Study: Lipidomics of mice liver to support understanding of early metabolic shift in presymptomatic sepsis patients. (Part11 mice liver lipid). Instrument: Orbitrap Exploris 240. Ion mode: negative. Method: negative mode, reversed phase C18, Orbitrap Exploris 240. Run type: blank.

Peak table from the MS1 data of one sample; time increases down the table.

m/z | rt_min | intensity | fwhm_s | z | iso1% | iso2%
616.839 | 10.27 | 3.3e4 | 36 | - | - | -
495.244 | 10.28 | 2.7e4 | 17 | - | - | -
351.941 | 10.29 | 3.3e4 | 3 | - | - | -
324.942 | 10.29 | 2.5e4 | 9 | - | - | -
429.877 | 10.30 | 4.5e4 | 4 | - | - | -
299.919 | 10.30 | 4.5e4 | 5 | - | - | -
339.916 | 10.30 | 4.3e4 | 24 | - | - | -
227.796 | 10.30 | 3.3e4 | 21 | - | - | -
222.028 | 10.30 | 2.9e4 | 38 | - | - | -
550.796 | 10.30 | 2.5e4 | 5 | - | - | -
619.787 | 10.31 | 4.2e4 | 51 | - | - | -
625.802 | 10.31 | 3.2e4 | 3 | - | - | -
526.849 | 10.31 | 2.5e4 | 5 | - | - | -
200.859 | 10.33 | 4.0e4 | 7 | - | - | -
401.882 | 10.33 | 2.5e4 | 7 | - | - | -
684.826 | 10.34 | 3.2e4 | 51 | - | - | -
716.778 | 10.34 | 2.7e4 | 23 | - | - | -
336.930 | 10.34 | 2.4e4 | 12 | - | - | -
758.765 | 10.35 | 3.4e4 | 7 | - | - | -
752.815 | 10.35 | 2.6e4 | 8 | - | - | -
225.002 | 10.35 | 2.5e4 | 30 | - | - | -
634.761 | 10.36 | 3.5e4 | 26 | - | - | -
842.732 | 10.36 | 2.8e4 | 10 | - | - | -
391.031 | 10.36 | 2.6e4 | 11 | - | - | -
572.791 | 10.37 | 3.5e4 | 13 | - | - | -
217.850 | 10.37 | 3.4e4 | 14 | - | - | -
452.863 | 10.37 | 3.3e4 | 18 | - | - | -
385.879 | 10.39 | 2.8e4 | 4 | - | - | -
248.849 | 10.39 | 2.6e4 | 18 | - | - | -
636.819 | 10.39 | 2.5e4 | 8 | - | - | -
842.794 | 10.40 | 3.0e4 | 7 | - | - | -
362.940 | 10.41 | 3.5e4 | 9 | - | - | -
590.834 | 10.43 | 3.6e4 | 28 | - | - | -
496.103 | 10.45 | 3.4e4 | 16 | - | - | -
830.761 | 10.45 | 3.3e4 | 9 | - | - | -
598.854 | 10.45 | 2.8e4 | 11 | - | - | -
373.904 | 10.45 | 2.8e4 | 6 | - | - | -
774.746 | 10.45 | 2.6e4 | 5 | - | - | -
231.871 | 10.45 | 2.6e4 | 4 | - | - | -
1106.112 | 10.46 | 3.0e4 | 6 | - | - | -
780.760 | 10.47 | 3.4e4 | 13 | - | - | -
686.769 | 10.47 | 2.5e4 | 7 | - | - | -
284.856 | 10.47 | 2.4e4 | 11 | - | - | -
243.947 | 10.48 | 2.9e4 | 41 | - | - | -
260.932 | 10.48 | 2.5e4 | 9 | - | - | -
1097.216 | 10.49 | 4.6e4 | 11 | - | - | -
650.803 | 10.49 | 3.2e4 | 16 | - | - | -
326.904 | 10.49 | 3.1e4 | 13 | - | - | -
219.950 | 10.50 | 3.2e4 | 38 | - | - | -
1025.256 | 10.50 | 2.7e4 | 6 | - | - | -
388.874 | 10.50 | 2.7e4 | 13 | - | - | -
504.804 | 10.50 | 2.7e4 | 42 | - | - | -
329.085 | 10.50 | 2.5e4 | 26 | - | - | -
754.753 | 10.50 | 2.5e4 | 4 | - | - | -
630.804 | 10.51 | 2.7e4 | 21 | - | - | -
1098.215 | 10.52 | 4.0e4 | 5 | - | - | -
312.857 | 10.52 | 2.6e4 | 11 | - | - | -
295.043 | 10.53 | 4.3e4 | 16 | - | - | -
469.870 | 10.53 | 2.7e4 | 6 | - | - | -
784.765 | 10.54 | 3.6e4 | 7 | - | - | -
424.843 | 10.56 | 2.9e4 | 26 | - | - | -
826.753 | 10.56 | 2.7e4 | 15 | - | - | -
624.792 | 10.57 | 2.9e4 | 9 | - | - | -
381.859 | 10.57 | 2.6e4 | 5 | - | - | -
718.786 | 10.58 | 3.6e4 | 49 | - | - | -
318.851 | 10.58 | 2.7e4 | 26 | - | - | -
904.766 | 10.58 | 2.6e4 | 6 | - | - | -
706.759 | 10.59 | 2.8e4 | 7 | - | - | -
544.840 | 10.60 | 3.0e4 | 28 | - | - | -
358.860 | 10.61 | 2.7e4 | 5 | - | - | -
205.988 | 10.61 | 2.7e4 | 5 | - | - | -
222.811 | 10.61 | 2.5e4 | 14 | - | - | -
260.983 | 10.62 | 2.9e4 | 38 | - | - | -
347.020 | 10.62 | 2.5e4 | 23 | - | - | -
362.934 | 10.63 | 4.3e4 | 17 | - | - | -
650.796 | 10.63 | 3.2e4 | 4 | - | - | -
526.848 | 10.64 | 2.5e4 | 9 | - | - | -
842.795 | 10.67 | 3.2e4 | 13 | - | - | -
598.854 | 10.67 | 2.6e4 | 11 | - | - | -
284.950 | 10.68 | 2.5e4 | 12 | - | - | -
227.796 | 10.69 | 5.0e4 | 2 | - | - | -
500.784 | 10.69 | 4.7e4 | 4 | - | - | -
429.877 | 10.69 | 4.2e4 | 5 | - | - | -
618.783 | 10.69 | 3.6e4 | 6 | - | - | -
297.003 | 10.69 | 3.3e4 | 14 | - | - | -
227.894 | 10.69 | 3.2e4 | 5 | - | - | -
273.827 | 10.69 | 3.2e4 | 3 | - | - | -
436.816 | 10.69 | 3.1e4 | 91 | - | - | -
231.871 | 10.69 | 3.1e4 | 16 | - | - | -
280.825 | 10.69 | 3.0e4 | 21 | - | - | -
310.905 | 10.69 | 3.0e4 | 14 | - | - | -
550.795 | 10.69 | 2.9e4 | 12 | - | - | -
391.887 | 10.69 | 2.7e4 | 22 | - | - | -
656.808 | 10.70 | 2.8e4 | 19 | - | - | -
774.746 | 10.70 | 2.8e4 | 9 | - | - | -
442.834 | 10.70 | 2.5e4 | 13 | - | - | -
257.955 | 10.71 | 3.8e4 | 32 | - | - | -
562.816 | 10.71 | 3.0e4 | 37 | - | - | -
593.122 | 10.71 | 2.5e4 | 6 | - | - | -
441.892 | 10.72 | 3.8e4 | 9 | - | - | -
503.140 | 10.72 | 3.0e4 | 18 | - | - | -
640.837 | 10.72 | 2.5e4 | 20 | - | - | -
716.777 | 10.73 | 3.3e4 | 9 | - | - | -
650.805 | 10.73 | 3.3e4 | 7 | - | - | -
336.931 | 10.73 | 3.1e4 | 7 | - | - | -
260.932 | 10.75 | 2.6e4 | 19 | - | - | -
546.839 | 10.76 | 2.7e4 | 7 | - | - | -
587.836 | 10.78 | 3.6e4 | 5 | - | - | -
230.766 | 10.78 | 3.1e4 | 36 | - | - | -
784.765 | 10.78 | 2.6e4 | 28 | - | - | -
299.919 | 10.79 | 2.7e4 | 31 | - | - | -
385.879 | 10.79 | 2.5e4 | 22 | - | - | -
324.882 | 10.80 | 3.1e4 | 26 | - | - | -
504.804 | 10.81 | 2.7e4 | 16 | - | - | -
622.790 | 10.81 | 2.6e4 | 21 | - | - | -
564.829 | 10.82 | 3.6e4 | 60 | - | - | -
225.002 | 10.82 | 3.2e4 | 18 | - | - | -
910.720 | 10.82 | 3.1e4 | 8 | - | - | -
628.873 | 10.82 | 2.6e4 | 10 | - | - | -
211.949 | 10.83 | 3.3e4 | 55 | - | - | -
227.796 | 10.84 | 2.6e4 | 7 | - | - | -
728.812 | 10.85 | 3.3e4 | 41 | - | - | -
496.103 | 10.85 | 3.2e4 | 7 | - | - | -
227.496 | 10.85 | 3.2e4 | 36 | - | - | -
447.849 | 10.85 | 2.5e4 | 5 | - | - | -
482.869 | 10.85 | 2.5e4 | 7 | - | - | -
200.859 | 10.86 | 2.5e4 | 9 | - | - | -
758.766 | 10.87 | 4.7e4 | 24 | - | - | -
362.935 | 10.87 | 4.4e4 | 14 | - | - | -
465.247 | 10.87 | 4.0e4 | 15 | - | - | -
291.200 | 10.87 | 3.4e4 | 32 | - | - | -
774.744 | 10.87 | 2.7e4 | 3 | - | - | -
728.752 | 10.88 | 2.5e4 | 5 | - | - | -
590.834 | 10.90 | 3.7e4 | 19 | - | - | -
598.854 | 10.91 | 3.1e4 | 24 | - | - | -
648.791 | 10.91 | 3.0e4 | 20 | - | - | -
322.905 | 10.91 | 2.5e4 | 7 | - | - | -
571.852 | 10.93 | 3.0e4 | 5 | - | - | -
544.840 | 10.94 | 2.8e4 | 40 | - | - | -
374.906 | 10.94 | 2.5e4 | 11 | - | - | -
608.811 | 10.94 | 2.5e4 | 13 | - | - | -
452.863 | 10.95 | 3.7e4 | 15 | - | - | -
384.935 | 10.95 | 3.2e4 | 17 | - | - | -
593.122 | 10.95 | 2.6e4 | 12 | - | - | -
509.879 | 10.95 | 2.5e4 | 6 | - | - | -
500.845 | 10.96 | 3.4e4 | 16 | - | - | -
616.839 | 10.97 | 3.2e4 | 21 | - | - | -
618.784 | 10.98 | 4.8e4 | 4 | - | - | -
780.759 | 10.98 | 4.5e4 | 16 | - | - | -
421.842 | 10.98 | 3.7e4 | 5 | - | - | -
299.919 | 10.98 | 3.7e4 | 7 | - | - | -
452.845 | 10.98 | 3.1e4 | 13 | - | - | -
440.909 | 10.98 | 3.0e4 | 73 | - | - | -
310.906 | 10.98 | 2.9e4 | 19 | - | - | -
227.493 | 10.98 | 2.9e4 | 25 | - | - | -
690.778 | 11.00 | 3.1e4 | 36 | - | - | -
344.885 | 11.01 | 3.4e4 | 33 | - | - | -
246.965 | 11.01 | 2.6e4 | 15 | - | - | -
348.928 | 11.01 | 2.6e4 | 6 | - | - | -
639.840 | 11.01 | 2.5e4 | 5 | - | - | -
514.832 | 11.02 | 5.3e4 | 27 | - | - | -
493.111 | 11.03 | 2.5e4 | 8 | - | - | -
640.836 | 11.04 | 3.3e4 | 22 | - | - | -
324.882 | 11.04 | 2.7e4 | 15 | - | - | -
362.940 | 11.05 | 4.6e4 | 16 | - | - | -
790.782 | 11.05 | 3.8e4 | 24 | - | - | -
842.732 | 11.05 | 2.7e4 | 14 | - | - | -
702.748 | 11.05 | 2.7e4 | 13 | - | - | -
227.894 | 11.06 | 2.9e4 | 5 | - | - | -
203.978 | 11.07 | 3.7e4 | 60 | - | - | -
616.224 | 11.07 | 3.3e4 | 5 | - | - | -
307.898 | 11.07 | 3.2e4 | 11 | - | - | -
217.850 | 11.07 | 3.0e4 | 13 | - | - | -
311.875 | 11.07 | 2.6e4 | 63 | - | - | -
358.860 | 11.07 | 2.5e4 | 20 | - | - | -
374.846 | 11.08 | 3.0e4 | 42 | - | - | -
758.767 | 11.08 | 2.7e4 | 6 | - | - | -
391.887 | 11.08 | 2.6e4 | 11 | - | - | -
243.947 | 11.09 | 2.8e4 | 22 | - | - | -
346.882 | 11.11 | 2.9e4 | 23 | - | - | -
309.174 | 11.11 | 2.5e4 | 7 | - | - | -
461.115 | 11.11 | 2.5e4 | 9 | - | - | -
774.746 | 11.12 | 3.1e4 | 12 | - | - | -
424.843 | 11.12 | 2.9e4 | 36 | - | - | -
568.831 | 11.12 | 2.5e4 | 12 | - | - | -
324.943 | 11.13 | 2.7e4 | 8 | - | - | -
494.833 | 11.13 | 2.6e4 | 3 | - | - | -
257.955 | 11.14 | 3.6e4 | 33 | - | - | -
222.028 | 11.14 | 3.4e4 | 30 | - | - | -
718.785 | 11.14 | 3.3e4 | 22 | - | - | -
328.881 | 11.14 | 3.2e4 | 32 | - | - | -
640.775 | 11.14 | 2.6e4 | 5 | - | - | -
557.816 | 11.15 | 3.5e4 | 86 | - | - | -
418.071 | 11.15 | 3.3e4 | 29 | - | - | -
441.892 | 11.15 | 3.2e4 | 9 | - | - | -
587.836 | 11.15 | 2.8e4 | 7 | - | - | -
562.817 | 11.16 | 3.5e4 | 23 | - | - | -
273.827 | 11.16 | 2.6e4 | 14 | - | - | -
275.824 | 11.17 | 2.5e4 | 17 | - | - | -
842.795 | 11.18 | 3.6e4 | 40 | - | - | -
